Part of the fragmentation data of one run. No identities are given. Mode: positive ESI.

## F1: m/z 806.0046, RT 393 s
strong (>30%): 785.590 184.074 784.585 786.594
medium (5-30%): 747.494 623.503 747.572 185.077
weak (<5%): 759.572

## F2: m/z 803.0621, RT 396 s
strong (>30%): 803.055 184.073
medium (5-30%): 784.589 785.587 786.594 502.328 787.592 782.566 504.346 478.336

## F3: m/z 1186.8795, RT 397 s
strong (>30%): 784.585 806.566 758.569 785.588 808.586
medium (5-30%): 796.588 807.574 772.589 759.576 830.571

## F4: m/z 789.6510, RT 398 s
strong (>30%): 731.605 184.073
medium (5-30%): 730.487 772.593 186.077 784.584 185.075

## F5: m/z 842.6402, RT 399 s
strong (>30%): 784.584
medium (5-30%): 842.638 184.073

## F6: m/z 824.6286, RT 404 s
strong (>30%): 766.577
medium (5-30%): 184.074

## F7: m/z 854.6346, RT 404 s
strong (>30%): 796.587
medium (5-30%): 854.635 184.074

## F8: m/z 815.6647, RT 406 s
strong (>30%): 815.660 757.623 184.074
medium (5-30%): 756.506 632.515
weak (<5%): 797.654 812.593

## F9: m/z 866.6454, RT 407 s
strong (>30%): 808.587
medium (5-30%): 866.638 184.074

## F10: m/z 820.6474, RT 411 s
strong (>30%): 762.592
medium (5-30%): 184.073 761.586
weak (<5%): 185.076

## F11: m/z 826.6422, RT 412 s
strong (>30%): 768.590
medium (5-30%): 826.645 184.073

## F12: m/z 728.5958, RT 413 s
strong (>30%): 710.593 587.532 548.541 264.270
medium (5-30%): 338.276 337.275 339.280 586.529 236.237 391.278

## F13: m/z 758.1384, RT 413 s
strong (>30%): 184.074

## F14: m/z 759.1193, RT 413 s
strong (>30%): 184.075
medium (5-30%): 185.077

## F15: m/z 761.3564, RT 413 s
strong (>30%): 184.075 185.077
medium (5-30%): 759.149 125.001

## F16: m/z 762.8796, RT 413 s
strong (>30%): 184.075 185.078
medium (5-30%): 186.079 760.147 125.001

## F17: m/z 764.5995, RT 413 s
strong (>30%): 764.598
medium (5-30%): 579.537 184.074 185.077 186.078
weak (<5%): 187.081 705.483 762.597

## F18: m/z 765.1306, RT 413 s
strong (>30%): 184.074 580.539 579.539 186.080 185.078
medium (5-30%): 187.083 761.575 623.514 761.601 760.598

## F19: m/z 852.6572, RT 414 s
strong (>30%): 794.607
medium (5-30%): 852.659 184.074

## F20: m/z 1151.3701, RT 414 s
strong (>30%): 782.569 760.585 1151.368
medium (5-30%): 761.591 783.575 184.074 723.503

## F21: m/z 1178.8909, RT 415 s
strong (>30%): 760.588 761.588 835.608 762.594 836.614
medium (5-30%): 834.602 786.604 794.606 184.075 837.615

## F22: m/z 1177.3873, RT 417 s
strong (>30%): 760.585 1177.381 810.605 834.605 782.569 761.588
medium (5-30%): 783.575 786.603 784.586 811.611

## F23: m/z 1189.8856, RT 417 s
strong (>30%): 810.602 760.587 1189.882
medium (5-30%): 786.601 811.607 808.587 832.585 782.575 761.589 833.594

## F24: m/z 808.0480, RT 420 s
strong (>30%): 787.606 786.602 184.074 788.609
medium (5-30%): 749.510 625.518 185.077

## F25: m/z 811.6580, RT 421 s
strong (>30%): 184.073 185.076
medium (5-30%): 809.003 125.000

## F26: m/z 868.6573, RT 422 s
strong (>30%): 810.602
medium (5-30%): 868.651 184.073

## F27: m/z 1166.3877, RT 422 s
strong (>30%): 786.602 760.586
medium (5-30%): 787.598 184.073 761.590

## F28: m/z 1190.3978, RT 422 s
strong (>30%): 808.581 786.599 1190.387
medium (5-30%): 810.598 787.606 809.581 749.511 760.577 184.074 811.611

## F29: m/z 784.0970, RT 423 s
strong (>30%): 184.074
weak (<5%): 185.077

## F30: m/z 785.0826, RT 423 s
strong (>30%): 184.073
medium (5-30%): 782.566 783.573 760.585 761.591 185.077
weak (<5%): 785.082

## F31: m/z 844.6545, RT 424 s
strong (>30%): 786.601
medium (5-30%): 844.653 184.074

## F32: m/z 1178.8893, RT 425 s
strong (>30%): 786.601
medium (5-30%): 810.603 760.589 787.605 761.590 811.608 1178.881 184.074 784.583

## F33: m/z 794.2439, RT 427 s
strong (>30%): 184.074 653.550
medium (5-30%): 760.586 784.584 786.602

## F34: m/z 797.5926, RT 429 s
strong (>30%): 184.074 786.602
medium (5-30%): 749.511
weak (<5%): 185.077 625.517

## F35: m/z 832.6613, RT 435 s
strong (>30%): 774.601
medium (5-30%): 773.507 649.518 184.073
weak (<5%): 812.616

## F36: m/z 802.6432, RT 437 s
strong (>30%): 744.590
medium (5-30%): 184.073 385.273
weak (<5%): 418.310

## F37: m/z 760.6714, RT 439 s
strong (>30%): 184.074
medium (5-30%): 185.077 742.629
weak (<5%): 758.190

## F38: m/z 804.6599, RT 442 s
strong (>30%): 746.607
medium (5-30%): 804.649 184.073

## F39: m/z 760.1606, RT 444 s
strong (>30%): 184.074
medium (5-30%): 185.076

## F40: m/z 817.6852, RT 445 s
strong (>30%): 759.635 817.679 184.073
medium (5-30%): 759.565

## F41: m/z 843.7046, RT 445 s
strong (>30%): 785.654
medium (5-30%): 184.073 843.705

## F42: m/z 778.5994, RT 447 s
strong (>30%): 387.290 637.554 392.292
medium (5-30%): 361.274 720.584 418.309 389.305 510.297 760.561
weak (<5%): 579.531

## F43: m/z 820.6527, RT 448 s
strong (>30%): 762.600
medium (5-30%): 184.074

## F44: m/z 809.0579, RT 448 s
strong (>30%): 749.564 788.616 184.073 625.572
medium (5-30%): 789.623 748.565 784.579 624.569 762.607 750.575

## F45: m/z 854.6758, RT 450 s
strong (>30%): 796.623
medium (5-30%): 854.674 184.074

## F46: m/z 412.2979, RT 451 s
strong (>30%): 403.299 162.947 262.253 218.025 217.019 293.001
medium (5-30%): 232.987 222.019 352.048 180.957

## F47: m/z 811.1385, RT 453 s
strong (>30%): 184.074
medium (5-30%): 788.618 751.527 627.533 752.528
weak (<5%): 793.660

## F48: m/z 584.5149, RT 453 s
strong (>30%): 549.487
medium (5-30%): 339.291 285.243 313.273 311.258 567.500

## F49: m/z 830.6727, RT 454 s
strong (>30%): 772.621 830.662
medium (5-30%): 184.074

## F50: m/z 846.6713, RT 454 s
strong (>30%): 788.616
medium (5-30%): 846.667 184.074

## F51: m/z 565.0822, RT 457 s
strong (>30%): 371.055
medium (5-30%): 195.036 329.008 565.087

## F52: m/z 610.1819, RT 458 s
strong (>30%): 610.187 355.072
medium (5-30%): 575.507 281.053 221.085 313.275 400.988 267.000 337.276 339.292

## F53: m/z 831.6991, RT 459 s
strong (>30%): 831.696 773.651 184.074

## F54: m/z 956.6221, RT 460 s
strong (>30%): 762.598
medium (5-30%): 956.627 184.074

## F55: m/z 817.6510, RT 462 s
strong (>30%): 817.645 759.575
medium (5-30%): 184.073
weak (<5%): 185.077 758.580 186.077

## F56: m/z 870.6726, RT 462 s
strong (>30%): 812.618
medium (5-30%): 184.074 811.556

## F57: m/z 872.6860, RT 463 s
strong (>30%): 814.631 872.674
medium (5-30%): 184.073

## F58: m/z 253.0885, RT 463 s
strong (>30%): 195.036 116.968 59.063
medium (5-30%): 253.090 134.979

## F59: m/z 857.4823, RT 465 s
strong (>30%): 799.667 857.479
medium (5-30%): 195.036 184.074

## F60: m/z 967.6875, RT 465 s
strong (>30%): 773.648 967.685
medium (5-30%): 184.073

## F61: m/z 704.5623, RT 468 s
strong (>30%): 704.570
medium (5-30%): 184.073 313.274 392.294 430.374
weak (<5%): 563.541 185.076 429.370 686.568 307.297

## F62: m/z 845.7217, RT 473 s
strong (>30%): 787.670
medium (5-30%): 184.074 845.723

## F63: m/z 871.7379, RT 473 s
strong (>30%): 813.684
medium (5-30%): 184.074 871.739

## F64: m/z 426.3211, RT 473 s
strong (>30%): 426.321
medium (5-30%): 417.316 162.946 264.270
weak (<5%): 222.021 180.962 136.931 404.324 118.920 240.031

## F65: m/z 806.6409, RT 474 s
strong (>30%): 748.621
medium (5-30%): 184.073 361.276 665.589 446.338

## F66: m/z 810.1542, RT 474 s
strong (>30%): 750.576 626.582
medium (5-30%): 751.580 627.586 792.668 184.072

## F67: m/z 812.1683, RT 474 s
strong (>30%): 184.073 809.650 787.670 810.652 788.674
medium (5-30%): 812.162 776.592 750.579 777.592 626.583

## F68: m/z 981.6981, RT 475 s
strong (>30%): 787.669
medium (5-30%): 981.694 184.073

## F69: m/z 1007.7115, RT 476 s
strong (>30%): 813.681
medium (5-30%): 1007.707 184.073

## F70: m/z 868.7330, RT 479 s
strong (>30%): 810.599 868.730
medium (5-30%): 184.074 792.670

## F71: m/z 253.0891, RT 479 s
strong (>30%): 195.036 116.968 59.063
medium (5-30%): 253.090 134.979

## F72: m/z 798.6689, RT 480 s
strong (>30%): 184.074 787.673
medium (5-30%): 750.571 657.582
weak (<5%): 626.586 411.053

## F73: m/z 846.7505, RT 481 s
strong (>30%): 788.669
medium (5-30%): 184.074 787.560
weak (<5%): 787.667

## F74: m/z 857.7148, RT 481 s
strong (>30%): 799.659
medium (5-30%): 184.074 857.726

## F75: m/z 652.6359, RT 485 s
strong (>30%): 652.635
medium (5-30%): 59.063 379.286
weak (<5%): 576.578 617.510 355.279 575.498 634.601 635.528 355.327

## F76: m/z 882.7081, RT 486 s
strong (>30%): 824.652
medium (5-30%): 882.704 184.073

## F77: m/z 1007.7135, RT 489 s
strong (>30%): 813.684
medium (5-30%): 1007.714 184.073

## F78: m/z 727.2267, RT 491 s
strong (>30%): 727.231 669.499
medium (5-30%): 709.623 59.062 691.611
weak (<5%): 668.497 606.994 537.481 251.171

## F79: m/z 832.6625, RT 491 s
strong (>30%): 774.636 670.661 184.073
medium (5-30%): 652.652 773.512 669.655 649.515 651.651
weak (<5%): 185.076 668.653

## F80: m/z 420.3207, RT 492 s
strong (>30%): 420.321
medium (5-30%): 411.317 162.948 264.271 325.046 184.073
weak (<5%): 240.034 250.256 385.339 222.023

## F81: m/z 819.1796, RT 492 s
strong (>30%): 801.686 813.685 814.683 184.073 802.689
medium (5-30%): 760.579 764.592 761.595 640.600 765.595

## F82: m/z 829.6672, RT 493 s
strong (>30%): 823.669 184.072 811.682
medium (5-30%): 764.591 776.593 185.076 652.602 649.627 640.597 631.621

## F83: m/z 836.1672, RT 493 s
strong (>30%): 776.596 652.598 777.600
medium (5-30%): 653.601 836.165 612.598 823.667
weak (<5%): 184.075

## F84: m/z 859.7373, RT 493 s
strong (>30%): 801.684
medium (5-30%): 859.736 184.073

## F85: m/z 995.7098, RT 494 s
strong (>30%): 801.683
medium (5-30%): 995.707 184.072

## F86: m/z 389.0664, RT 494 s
strong (>30%): 195.036
medium (5-30%): 116.968 371.055 389.068

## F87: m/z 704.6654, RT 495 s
strong (>30%): 704.666
medium (5-30%): 184.073 59.063 550.625
weak (<5%): 185.076 702.391 646.619 628.592 262.255 628.618

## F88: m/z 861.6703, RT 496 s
strong (>30%): 861.672 803.691
medium (5-30%): 184.073 823.661 764.588 640.597 802.686 802.605 831.644
weak (<5%): 824.676

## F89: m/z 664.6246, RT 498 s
strong (>30%): 629.547 646.613 339.291 647.559
medium (5-30%): 264.268 365.306 628.597 337.273 367.319 363.293

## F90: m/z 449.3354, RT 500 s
strong (>30%): 449.336 59.063
medium (5-30%): 420.324 419.327 254.094 195.036 196.037 419.809 255.003 255.096

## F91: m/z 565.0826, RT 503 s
strong (>30%): 371.055
medium (5-30%): 195.036 329.007 565.088

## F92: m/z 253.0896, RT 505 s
strong (>30%): 195.036 116.968 59.063
medium (5-30%): 253.090 134.978

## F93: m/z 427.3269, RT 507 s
strong (>30%): 427.328
medium (5-30%): 418.323 162.947 264.267
weak (<5%): 262.985 295.206 240.035 222.018 136.932 324.331

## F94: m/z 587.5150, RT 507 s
strong (>30%): 587.511 59.063
medium (5-30%): 552.515 535.329 393.289
weak (<5%): 195.041

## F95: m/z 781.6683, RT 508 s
strong (>30%): 781.665
medium (5-30%): 722.480 59.062
weak (<5%): 184.075 598.505 598.478 746.628 722.559 598.559 185.078

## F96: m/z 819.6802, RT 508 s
strong (>30%): 761.589 184.074 815.706 801.682 186.078 185.077
medium (5-30%): 764.602 778.607 187.078 640.606

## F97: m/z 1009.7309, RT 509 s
strong (>30%): 815.702
medium (5-30%): 1009.730 184.073

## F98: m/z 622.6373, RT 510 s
strong (>30%): 604.605 264.270
medium (5-30%): 586.593 282.280
weak (<5%): 252.269

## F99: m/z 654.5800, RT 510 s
strong (>30%): 636.629
medium (5-30%): 355.286 618.614 264.270 300.288 282.280 381.302 549.480 318.304
weak (<5%): 619.560

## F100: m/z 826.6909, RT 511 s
strong (>30%): 815.701 184.073
medium (5-30%): 778.610 654.616 816.704 808.702

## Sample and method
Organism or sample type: Homo sapiens
Material: fasted plasma
Clinical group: healthy control
Method: positive mode QTOF
Dataset: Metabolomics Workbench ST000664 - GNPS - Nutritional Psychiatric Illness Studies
